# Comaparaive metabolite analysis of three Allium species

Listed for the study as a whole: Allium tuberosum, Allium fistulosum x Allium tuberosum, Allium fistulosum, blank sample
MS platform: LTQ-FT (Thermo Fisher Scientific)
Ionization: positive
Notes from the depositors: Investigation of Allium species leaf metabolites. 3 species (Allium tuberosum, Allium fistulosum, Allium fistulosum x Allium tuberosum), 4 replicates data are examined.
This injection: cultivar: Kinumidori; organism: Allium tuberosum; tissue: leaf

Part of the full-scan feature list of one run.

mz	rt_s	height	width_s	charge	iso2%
301.042	1649	3.8e4	9	-	-
460.127	1655	3.8e4	6	-	-
221.066	1655	2.9e4	12	-	-
359.749	1655	2.0e4	68	-	-
378.029	1655	1.9e4	79	-	-
610.294	1657	3.5e4	91	-	-
541.281	1657	2.7e4	23	-	-
226.039	1659	7.3e4	12	-	-
282.101	1659	6.2e4	43	-	-
185.012	1659	5.3e4	10	-	-
325.964	1659	3.3e4	10	-	-
198.185	1661	1.9e4	35	-	-
630.312	1662	9.5e4	11	1	-
606.312	1662	2.9e4	8	-	-
1103.574	1662	2.5e4	17	-	-
893.468	1664	3.4e4	22	-	-
589.322	1664	2.3e4	9	-	-
142.097	1666	4.2e4	15	-	-
882.483	1666	2.6e4	9	-	-
1103.389	1666	2.4e4	13	-	-
609.310	1666	1.7e4	154	-	-
1102.602	1668	6.7e4	17	-	-
1103.323	1668	3.7e4	13	-	-
893.669	1668	2.8e4	20	-	-
419.191	1668	2.1e4	63	-	-
810.433	1670	5.4e4	322	-	-
235.183	1670	3.8e4	9	-	-
609.346	1670	2.6e4	9	-	-
558.585	1670	2.4e4	44	3	-
376.032	1670	2.3e4	41	-	-
600.244	1672	2.3e4	7	-	-
380.042	1672	1.5e4	9	-	-
540.604	1672	1.5e4	22	-	-
236.184	1673	4.7e4	10	-	-
982.433	1673	3.3e4	7	-	-
224.186	1673	2.4e4	12	-	-
810.845	1675	1.5e4	38	-	-
264.090	1677	2.5e4	44	-	-
812.419	1677	2.2e4	31	-	-
142.097	1678	4.0e4	14	-	-
